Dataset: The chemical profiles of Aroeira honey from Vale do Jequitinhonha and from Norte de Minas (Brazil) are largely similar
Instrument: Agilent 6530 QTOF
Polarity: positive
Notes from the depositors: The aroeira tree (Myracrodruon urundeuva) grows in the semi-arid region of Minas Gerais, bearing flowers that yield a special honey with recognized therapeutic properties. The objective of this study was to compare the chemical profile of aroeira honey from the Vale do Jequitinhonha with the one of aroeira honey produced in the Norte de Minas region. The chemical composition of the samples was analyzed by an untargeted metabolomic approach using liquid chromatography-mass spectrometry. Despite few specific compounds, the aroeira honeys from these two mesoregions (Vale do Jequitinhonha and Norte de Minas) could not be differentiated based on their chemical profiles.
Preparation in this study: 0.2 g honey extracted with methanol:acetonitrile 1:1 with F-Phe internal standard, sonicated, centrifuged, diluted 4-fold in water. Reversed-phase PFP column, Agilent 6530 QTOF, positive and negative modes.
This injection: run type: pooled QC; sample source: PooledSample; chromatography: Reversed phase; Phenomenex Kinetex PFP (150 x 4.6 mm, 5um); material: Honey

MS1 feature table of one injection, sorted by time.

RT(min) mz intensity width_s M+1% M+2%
4.82 127.073 1.2e3 13 - -
4.82 219.078 1.1e3 8 - -
4.82 148.076 1.1e3 13 - -
4.84 298.129 2.6e3 14 27 -
4.84 346.142 1.6e3 22 32 -
4.85 308.114 4.1e3 25 26 -
4.85 147.063 3.6e3 9 - -
4.86 237.088 3.5e3 8 - -
4.86 128.048 1.4e3 7 - -
4.86 148.040 1.3e3 8 - -
4.86 129.103 1.1e3 10 - -
4.87 259.073 1.3e3 4 - -
4.88 280.119 3.4e3 25 - -
4.89 142.123 1.2e3 10 - -
4.90 144.102 1.5e3 53 - -
4.90 152.979 1.2e3 5 - -
4.91 342.153 1.1e3 16 - -
4.92 219.048 1.3e3 28 - -
4.92 125.928 1.1e3 4 - -
4.92 136.993 1.1e3 3 - -
4.93 132.102 4.3e3 9 17 -
4.93 366.117 3.2e3 22 - -
4.93 122.097 2.7e3 4 - -
4.93 279.159 2.2e3 18 - -
4.93 109.944 1.9e3 3 - -
4.93 122.965 1.9e3 3 - -
4.94 183.085 1.3e3 9 - -
4.94 119.080 1.1e3 5 - -
4.95 300.145 2.9e3 30 - -
4.95 280.117 2.4e3 6 - -
4.95 216.125 1.3e3 15 - -
4.95 315.159 1.2e3 17 - -
4.98 137.060 4.2e3 8 - -
4.98 128.071 1.9e3 13 - -
4.99 103.055 2.4e3 7 - -
4.99 220.029 2.4e3 8 - -
4.99 204.062 1.4e3 7 - -
4.99 126.967 1.2e3 5 - -
4.99 346.138 1.1e3 6 - -
5.00 118.066 4.2e3 5 - -
5.00 107.050 3.6e3 8 - -
5.00 109.066 3.1e3 8 - -
5.00 122.066 1.6e3 5 - -
5.00 226.046 1.5e3 8 - -
5.00 116.930 1.2e3 4 - -
5.01 148.047 3.2e3 6 - -
5.01 365.107 2.5e3 13 - -
5.02 167.034 1.4e3 29 - -
5.02 282.134 3.6e3 32 - -
5.02 120.907 1.2e3 4 - -
5.02 180.978 1.2e3 8 - -
5.02 174.993 1.1e3 22 - -
5.03 244.942 1.8e3 26 - -
5.03 122.968 1.4e3 13 - -
5.03 183.082 1.2e3 8 - -
5.04 134.894 1.5e3 38 - -
5.05 232.134 2.3e3 5 - -
5.05 298.128 1.4e3 5 - -
5.05 127.075 1.1e3 3 - -
5.07 232.153 2.6e3 8 - -
5.07 122.025 1.7e3 9 - -
5.08 273.095 2.9e3 13 - -
5.08 244.944 1.6e3 5 - -
5.08 127.072 1.4e3 6 - -
5.08 152.982 1.3e3 51 - -
5.08 116.931 1.1e3 3 - -
5.09 441.803 1.6e3 11 - -
5.09 114.950 1.2e3 8 - -
5.10 278.149 2.2e3 11 - -
5.11 136.931 5.0e3 191 - -
5.12 248.150 3.0e3 21 - -
5.12 111.045 1.7e3 4 - -
5.12 194.082 1.1e3 6 - -
5.13 143.035 2.6e3 18 - -
5.13 115.040 1.1e3 6 - -
5.14 170.994 1.3e3 6 - -
5.15 275.111 4.1e3 12 - -
5.18 316.137 2.1e3 21 - -
5.19 231.143 1.3e3 6 - -
5.20 541.409 1.9e3 3 - -
5.20 189.068 1.4e3 6 - -
5.20 441.297 1.1e3 21 - -
5.20 555.427 1.1e3 3 - -
5.21 109.943 2.5e3 2 - -
5.21 393.301 2.4e3 9 - -
5.21 122.966 2.3e3 4 - -
5.21 161.064 2.2e3 16 - -
5.21 392.291 1.2e3 2 - -
5.21 189.064 1.1e3 5 - -
5.22 229.155 4.5e3 55 - -
5.22 506.187 3.9e3 13 - -
5.22 121.030 2.9e3 9 - -
5.22 122.097 2.6e3 3 - -
5.22 297.241 1.8e3 6 - -
5.22 315.158 1.6e3 11 - -
5.23 329.172 1.8e3 5 - -
5.23 278.150 1.6e3 14 - -
5.25 273.186 1.1e3 6 - -
5.25 488.177 1.1e3 12 - -
5.27 232.136 2.0e3 11 22 -
5.27 152.981 1.3e3 8 - -
5.28 140.987 1.4e3 3 - -
5.28 136.075 1.2e3 7 - -
5.28 158.154 1.1e3 11 - -
5.29 393.298 1.7e3 60 - -
5.29 296.114 1.7e3 5 - -
5.29 130.066 1.7e3 8 - -
5.29 150.092 2.4e3 6 - -
5.29 127.073 1.4e3 6 - -
5.30 132.045 1.3e3 8 - -
5.30 109.102 1.3e3 10 - -
5.31 175.087 2.1e3 5 - -
5.31 158.996 1.2e3 9 - -
5.32 203.082 1.9e3 6 - -
5.32 110.071 1.6e3 31 - -
5.32 135.045 1.2e3 7 - -
5.33 158.061 1.6e3 10 - -
5.33 115.039 1.2e3 14 - -
5.34 329.175 1.3e3 7 - -
5.35 276.193 1.8e3 5 - -
5.37 241.155 3.5e3 25 - -
5.37 112.956 1.8e3 14 - -
5.37 241.947 1.4e3 6 - -
5.38 141.959 1.4e3 25 - -
5.38 122.970 1.2e3 6 - -
5.39 456.209 2.9e3 21 - -
5.39 353.304 1.3e3 16 - -
5.40 287.111 2.7e3 17 - -
5.40 181.098 2.1e3 8 - -
5.40 167.032 1.2e3 7 - -
5.40 251.168 1.1e3 6 - -
5.41 178.097 1.5e3 6 - -
5.41 152.980 1.4e3 11 - -
5.42 237.088 3.9e3 6 - -
5.42 125.023 1.1e3 30 - -
5.43 126.950 1.3e3 18 - -
5.43 174.992 1.1e3 9 - -
5.44 148.040 1.2e3 5 - -
5.44 219.077 1.1e3 8 - -
5.45 128.050 2.1e3 6 - -
5.46 339.128 2.8e3 11 - -
5.46 340.134 1.5e3 4 - -
5.46 118.066 1.2e3 8 - -
5.47 125.928 1.4e3 3 - -
5.48 122.097 2.3e3 4 - -
5.48 109.945 1.9e3 2 - -
5.48 194.084 1.2e3 7 - -
5.49 279.160 1.6e3 11 - -
5.49 255.269 1.1e3 3 - -
5.50 131.930 4.9e3 170 - -
5.50 121.030 2.6e3 10 - -
5.50 315.157 1.4e3 7 - -
5.50 174.990 1.2e3 9 - -
5.51 312.145 1.5e3 9 - -
5.51 438.198 1.3e3 16 - -
5.51 216.980 1.1e3 34 - -
5.51 102.128 2.4e3 51 - -
5.51 175.088 1.2e3 8 - -
5.51 331.099 1.2e3 5 - -
5.52 244.942 1.9e3 19 - -
5.52 203.083 1.5e3 5 - -
5.52 303.147 1.1e3 7 - -
5.53 441.801 1.6e3 14 - -
5.53 329.173 1.4e3 15 - -
5.53 419.316 1.1e3 19 - -
5.54 265.024 1.6e3 45 - -
5.54 405.129 1.5e3 5 - -
5.54 291.071 1.4e3 4 - -
5.55 412.218 2.4e3 11 40 -
5.55 221.092 1.8e3 6 - -
5.55 113.024 1.3e3 9 - -
5.55 129.054 1.1e3 14 - -
5.55 306.082 1.1e3 7 - -
5.56 306.134 3.6e3 6 22 -
5.56 143.034 1.4e3 16 - -
5.57 167.035 1.5e3 14 - -
5.58 320.122 2.0e3 7 - -
5.58 170.081 1.8e3 6 - -
5.59 289.090 4.6e3 5 15 -
5.59 194.118 1.6e3 11 - -
5.59 140.957 1.4e3 7 - -
5.60 144.067 1.9e3 5 - -
5.61 206.094 1.1e3 4 - -
5.62 152.108 1.1e3 6 - -
5.62 100.935 1.4e3 4 - -
5.62 122.969 1.2e3 16 - -
5.63 103.055 2.4e3 5 - -
5.64 180.102 1.3e3 6 - -
5.65 144.066 1.5e3 9 - -
5.66 118.065 2.4e3 5 - -
5.66 241.157 1.8e3 9 - -
5.66 252.121 1.5e3 6 - -
5.67 340.141 1.6e3 9 - -
5.67 216.979 1.1e3 9 - -
5.67 229.058 2.2e3 4 - -
5.69 320.111 2.3e3 6 - -
5.69 229.155 1.8e3 11 - -
5.69 136.060 1.1e3 3 - -
5.70 320.115 2.5e3 6 - -
5.70 241.153 1.5e3 4 - -
